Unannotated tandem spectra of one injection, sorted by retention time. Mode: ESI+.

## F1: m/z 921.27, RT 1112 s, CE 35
303.13:95 / 304.19:14 / 305.27:3 / 465.10:26 / 466.09:6 / 757.12:100 / 758.13:38 / 759.16:9

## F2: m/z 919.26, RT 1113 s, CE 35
303.13:100 / 304.15:11 / 465.14:24 / 466.21:3 / 757.12:78 / 758.16:24

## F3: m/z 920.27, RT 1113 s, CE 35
303.08:100 / 304.19:14 / 465.05:24 / 466.20:5 / 757.04:100 / 758.14:30 / 759.24:6

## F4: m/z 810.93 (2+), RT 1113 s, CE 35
665.82:11 / 666.61:10 / 680.15:60 / 681.13:12 / 722.68:16 / 727.70:5 / 728.39:3 / 736.67:100 / 737.43:13 / 738.04:6 / 788.18:15 / 788.94:4 / 793.26:9 / 794.18:4 / 994.57:4 / 1065.58:9 / 1066.46:4 / 1164.63:16 / 1165.59:11 / 1221.64:9 / 1222.66:5

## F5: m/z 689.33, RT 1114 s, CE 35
618.34:6 / 661.41:100 / 662.40:40 / 663.50:4 / 672.31:7

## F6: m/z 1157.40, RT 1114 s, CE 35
506.07:9 / 521.24:55 / 522.30:18 / 523.25:10 / 539.16:5 / 667.87:8 / 683.21:72 / 684.21:28 / 685.21:32 / 686.31:11 / 703.40:8 / 830.07:16 / 830.91:9 / 845.34:12 / 863.16:6 / 928.91:6 / 957.15:8 / 975.29:19 / 976.20:15 / 977.19:34 / 978.38:12 / 995.43:6 / 1121.48:9 / 1122.55:7 / 1137.27:53 / 1138.38:28 / 1139.21:100 / 1140.32:19

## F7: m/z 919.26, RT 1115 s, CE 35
303.05:100 / 304.11:13 / 465.06:23 / 466.16:5 / 757.09:80 / 758.22:25

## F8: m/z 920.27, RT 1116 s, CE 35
302.29:8 / 303.13:100 / 304.11:15 / 465.12:26 / 466.13:5 / 757.14:100 / 758.16:29 / 759.22:6

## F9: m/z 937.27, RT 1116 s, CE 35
292.89:18 / 303.15:29 / 321.19:100 / 345.00:10 / 482.86:38 / 486.14:9 / 561.76:14 / 575.24:9 / 612.93:10 / 644.96:41 / 700.73:12 / 709.97:16 / 757.10:20 / 771.61:10 / 775.07:31 / 822.72:15 / 845.14:21 / 846.09:9 / 854.92:15 / 889.15:17 / 903.91:14 / 904.77:16 / 905.53:18 / 912.99:20 / 916.48:17 / 918.14:36 / 919.43:37 / 920.11:19

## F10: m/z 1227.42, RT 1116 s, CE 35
741.16:5 / 1033.05:3 / 1194.60:7 / 1195.22:100 / 1196.29:51

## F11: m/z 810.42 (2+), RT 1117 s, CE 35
666.14:17 / 679.91:36 / 680.51:35 / 681.51:4 / 722.57:13 / 736.63:100 / 737.60:21 / 788.11:16 / 789.27:4 / 793.15:8 / 794.16:4 / 994.52:5 / 995.49:3 / 1065.53:8 / 1066.57:3 / 1164.56:16 / 1165.66:10 / 1166.56:4 / 1221.62:8 / 1222.64:7

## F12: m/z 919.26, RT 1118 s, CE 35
302.23:5 / 303.13:100 / 304.12:14 / 465.10:26 / 466.24:4 / 757.11:90 / 758.16:24

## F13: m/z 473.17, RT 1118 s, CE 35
146.03:6 / 147.05:6 / 163.18:6 / 220.04:4 / 222.16:39 / 236.28:8 / 254.22:6 / 272.09:88 / 273.12:7 / 290.10:45 / 291.14:12 / 292.63:11 / 293.27:32 / 383.28:23 / 385.48:4 / 396.32:5 / 397.69:7 / 401.16:16 / 402.26:4 / 414.18:10 / 415.02:6 / 436.72:4 / 445.01:4 / 453.62:21 / 454.37:52 / 455.29:100 / 456.25:32 / 457.43:5

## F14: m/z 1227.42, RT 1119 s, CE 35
741.17:6 / 1033.18:5 / 1194.58:10 / 1195.21:100 / 1196.20:53

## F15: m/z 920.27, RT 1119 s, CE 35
303.10:100 / 304.23:12 / 305.13:3 / 465.16:26 / 466.13:4 / 757.08:90 / 758.13:32 / 759.18:7

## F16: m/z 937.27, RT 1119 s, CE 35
321.09:100 / 419.20:30 / 482.78:33 / 486.38:25 / 595.20:22 / 621.56:71 / 627.48:27 / 730.12:64 / 745.08:58 / 757.44:35 / 766.44:25 / 774.40:55 / 775.10:47 / 784.73:26 / 789.63:43 / 846.26:26 / 848.44:51 / 851.33:33 / 867.97:48 / 892.59:27 / 897.94:53 / 902.97:86 / 904.78:29 / 905.47:23 / 913.23:48 / 917.66:92 / 919.16:95 / 920.12:54

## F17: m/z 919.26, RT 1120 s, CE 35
302.03:4 / 303.14:100 / 304.22:11 / 465.03:22 / 466.10:5 / 757.14:78 / 758.14:26

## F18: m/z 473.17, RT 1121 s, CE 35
146.09:14 / 147.10:9 / 164.96:7 / 221.60:6 / 222.29:44 / 235.95:8 / 254.29:11 / 271.98:100 / 273.22:15 / 275.08:5 / 290.08:66 / 293.14:38 / 322.63:5 / 373.59:6 / 383.16:5 / 384.30:10 / 402.28:6 / 411.81:7 / 417.87:8 / 441.11:6 / 453.40:26 / 454.31:69 / 455.34:98 / 456.47:11 / 457.45:10 / 462.12:15 / 462.86:11 / 463.98:5

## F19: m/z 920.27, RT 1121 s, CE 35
302.42:8 / 303.11:93 / 304.11:14 / 465.09:30 / 466.07:6 / 757.08:100 / 758.17:31 / 759.18:8

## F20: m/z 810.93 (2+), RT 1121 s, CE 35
666.15:18 / 666.92:3 / 680.08:63 / 681.15:11 / 722.67:18 / 723.55:4 / 727.73:4 / 736.69:100 / 737.62:19 / 788.11:17 / 789.01:4 / 793.33:7 / 794.18:5 / 994.53:4 / 1065.60:8 / 1066.56:5 / 1164.58:20 / 1165.55:12 / 1166.79:4 / 1221.61:8 / 1222.62:7 / 1223.61:3

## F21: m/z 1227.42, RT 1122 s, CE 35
579.11:12 / 741.18:17 / 742.17:5 / 1033.11:16 / 1034.30:5 / 1195.15:100 / 1196.19:43

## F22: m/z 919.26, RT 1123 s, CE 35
303.02:100 / 304.12:14 / 465.07:23 / 466.14:5 / 756.51:19 / 757.18:65 / 758.22:28

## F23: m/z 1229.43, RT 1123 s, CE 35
579.18:7 / 581.27:5 / 741.22:18 / 742.28:8 / 743.18:9 / 903.19:5 / 1033.11:10 / 1034.20:6 / 1035.20:7 / 1195.23:100 / 1196.19:56 / 1197.17:59 / 1198.25:29

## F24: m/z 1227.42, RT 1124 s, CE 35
579.19:13 / 580.22:5 / 741.12:23 / 742.13:9 / 903.20:6 / 1033.17:19 / 1034.25:7 / 1195.20:100 / 1196.18:46

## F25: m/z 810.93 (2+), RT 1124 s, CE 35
308.18:4 / 665.85:10 / 666.72:12 / 680.15:63 / 681.02:10 / 722.39:10 / 723.02:7 / 727.91:8 / 736.58:100 / 737.56:26 / 788.12:18 / 789.16:3 / 793.16:10 / 794.10:5 / 994.65:5 / 1065.47:8 / 1066.63:7 / 1164.66:23 / 1165.57:12 / 1166.56:4 / 1221.79:10 / 1222.59:6

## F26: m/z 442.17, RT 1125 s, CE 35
141.86:9 / 160.13:22 / 268.18:11 / 286.08:100 / 287.14:4 / 304.22:39 / 423.18:4 / 424.14:18

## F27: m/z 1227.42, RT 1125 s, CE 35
579.16:14 / 580.18:4 / 741.17:21 / 742.22:7 / 903.21:5 / 1033.13:18 / 1034.28:7 / 1195.17:100 / 1196.22:47

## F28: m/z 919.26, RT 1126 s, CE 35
303.12:100 / 304.19:8 / 465.15:20 / 466.14:3 / 757.16:80 / 758.20:24

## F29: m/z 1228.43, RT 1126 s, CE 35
579.23:11 / 741.12:17 / 742.24:6 / 743.29:3 / 903.14:4 / 1033.16:15 / 1034.15:7 / 1035.17:4 / 1195.20:100 / 1196.20:43 / 1197.16:26

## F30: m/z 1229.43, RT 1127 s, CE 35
579.27:7 / 741.17:17 / 742.15:7 / 743.22:6 / 903.16:4 / 1033.16:10 / 1034.25:6 / 1195.17:100 / 1196.23:48 / 1197.24:33 / 1198.28:12

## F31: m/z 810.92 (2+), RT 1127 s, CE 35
308.31:3 / 666.13:19 / 680.08:63 / 680.89:10 / 681.56:4 / 722.28:10 / 723.10:11 / 727.63:5 / 736.62:100 / 737.55:15 / 787.87:7 / 788.58:11 / 793.03:5 / 793.92:3 / 994.47:4 / 995.57:3 / 1065.49:10 / 1066.55:4 / 1164.61:18 / 1165.58:10 / 1166.75:4 / 1221.67:9 / 1222.64:7

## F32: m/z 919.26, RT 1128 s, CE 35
302.52:3 / 303.22:100 / 304.14:12 / 465.14:28 / 466.22:3 / 756.48:14 / 757.16:81 / 758.27:23

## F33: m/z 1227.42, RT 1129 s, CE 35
579.18:12 / 741.15:21 / 742.26:7 / 903.27:4 / 935.12:4 / 1033.16:16 / 1034.12:8 / 1195.14:100 / 1196.26:34

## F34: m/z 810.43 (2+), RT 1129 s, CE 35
308.38:3 / 665.89:14 / 666.73:12 / 679.85:37 / 680.57:32 / 681.54:6 / 722.60:20 / 727.75:6 / 736.64:100 / 737.58:18 / 787.97:14 / 788.76:8 / 793.59:11 / 994.56:5 / 1065.54:10 / 1066.66:4 / 1164.59:21 / 1165.59:14 / 1166.64:5 / 1221.56:9 / 1222.60:7 / 1223.61:3

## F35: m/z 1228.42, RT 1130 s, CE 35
579.24:10 / 741.13:18 / 742.27:4 / 773.21:4 / 903.24:3 / 935.11:4 / 1033.18:11 / 1034.06:8 / 1195.18:100 / 1196.22:45 / 1197.19:20

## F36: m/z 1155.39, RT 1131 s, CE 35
521.22:9 / 683.25:24 / 684.21:8 / 975.18:14 / 976.29:10 / 1137.22:100 / 1138.25:23

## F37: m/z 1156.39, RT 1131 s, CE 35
521.20:4 / 683.21:13 / 684.31:8 / 975.20:7 / 976.25:7 / 1137.20:100 / 1138.24:40 / 1139.32:6

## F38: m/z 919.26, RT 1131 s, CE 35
303.12:100 / 304.22:13 / 465.06:24 / 466.13:6 / 757.09:81 / 758.13:24

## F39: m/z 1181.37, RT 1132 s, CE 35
477.08:9 / 565.30:4 / 631.17:10 / 632.21:3 / 639.13:3 / 657.23:9 / 675.18:4 / 727.18:27 / 728.26:8 / 793.23:4 / 819.21:24 / 820.25:8 / 837.21:13 / 838.33:4 / 889.20:100 / 890.25:28 / 931.27:3 / 981.28:37 / 982.24:16 / 999.27:6

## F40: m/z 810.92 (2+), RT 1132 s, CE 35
538.31:3 / 666.10:19 / 667.08:4 / 680.06:60 / 681.06:13 / 722.45:11 / 723.24:10 / 727.74:4 / 728.39:3 / 736.64:100 / 737.56:19 / 788.16:19 / 789.28:4 / 793.31:7 / 794.30:5 / 994.50:6 / 1065.55:9 / 1066.62:3 / 1164.53:18 / 1165.60:11 / 1166.74:4 / 1221.68:10 / 1222.74:6

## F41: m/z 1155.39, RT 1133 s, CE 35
521.22:7 / 683.18:26 / 684.30:9 / 975.18:15 / 976.18:11 / 1137.18:100 / 1138.20:23

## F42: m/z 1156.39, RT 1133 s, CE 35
521.23:3 / 683.18:12 / 684.14:7 / 701.22:4 / 975.23:7 / 976.23:6 / 1137.19:100 / 1138.20:41 / 1139.15:6

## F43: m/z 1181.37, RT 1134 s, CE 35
477.21:9 / 548.32:3 / 565.20:5 / 631.19:14 / 657.30:14 / 675.45:4 / 727.26:29 / 728.31:10 / 793.16:4 / 819.25:30 / 820.38:9 / 837.20:12 / 838.29:4 / 889.30:100 / 890.26:38 / 931.26:4 / 932.36:3 / 981.31:42 / 982.27:17 / 999.18:5

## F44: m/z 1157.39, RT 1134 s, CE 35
683.21:6 / 684.26:6 / 976.31:3 / 1137.25:100 / 1138.25:55 / 1139.24:13

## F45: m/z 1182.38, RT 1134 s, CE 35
477.12:9 / 631.15:11 / 632.16:5 / 657.25:13 / 658.32:4 / 675.16:4 / 727.23:26 / 728.24:9 / 793.15:8 / 819.27:25 / 820.25:8 / 837.21:15 / 838.23:5 / 889.28:100 / 890.25:39 / 891.25:10 / 931.25:4 / 981.28:41 / 982.33:15 / 983.37:6 / 999.20:7 / 1000.20:4

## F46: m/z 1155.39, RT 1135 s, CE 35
521.23:7 / 522.27:3 / 683.25:27 / 684.24:9 / 975.25:13 / 976.25:11 / 1137.19:100 / 1138.29:25

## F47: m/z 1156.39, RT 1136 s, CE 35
521.22:4 / 683.21:13 / 684.26:6 / 975.27:6 / 976.28:6 / 1137.22:100 / 1138.26:38 / 1139.33:5

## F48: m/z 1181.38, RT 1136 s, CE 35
477.23:13 / 565.33:6 / 631.12:12 / 639.18:5 / 657.27:14 / 675.05:3 / 727.27:36 / 728.35:8 / 769.38:3 / 793.15:6 / 819.22:25 / 820.26:11 / 837.13:11 / 838.31:4 / 889.23:100 / 890.28:35 / 931.16:4 / 981.28:40 / 982.37:14 / 999.26:7

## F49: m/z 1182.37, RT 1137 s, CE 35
477.05:9 / 631.16:14 / 632.27:3 / 638.99:3 / 657.32:9 / 727.14:33 / 728.26:8 / 729.34:3 / 769.32:3 / 793.22:6 / 819.20:26 / 820.22:6 / 821.31:5 / 837.24:15 / 889.22:100 / 890.24:40 / 891.41:11 / 931.28:7 / 981.27:36 / 982.26:15 / 999.25:6

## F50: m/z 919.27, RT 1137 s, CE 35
303.10:100 / 304.21:11 / 465.20:28 / 466.30:5 / 691.39:4 / 757.13:95 / 758.11:24 / 837.05:3 / 837.80:4

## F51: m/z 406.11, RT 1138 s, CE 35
121.15:4 / 250.11:7 / 268.09:18 / 370.23:3 / 388.10:100 / 389.23:21

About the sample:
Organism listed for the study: Solanum melongena
Acquired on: LTQ-FT (Thermo Fisher Scientific)
Sample: organism: Solanum melongena; tissue: peel of fruit; cultivar: Senryounigou
Data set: Comparison of metabolites among eggplant fruit tissues
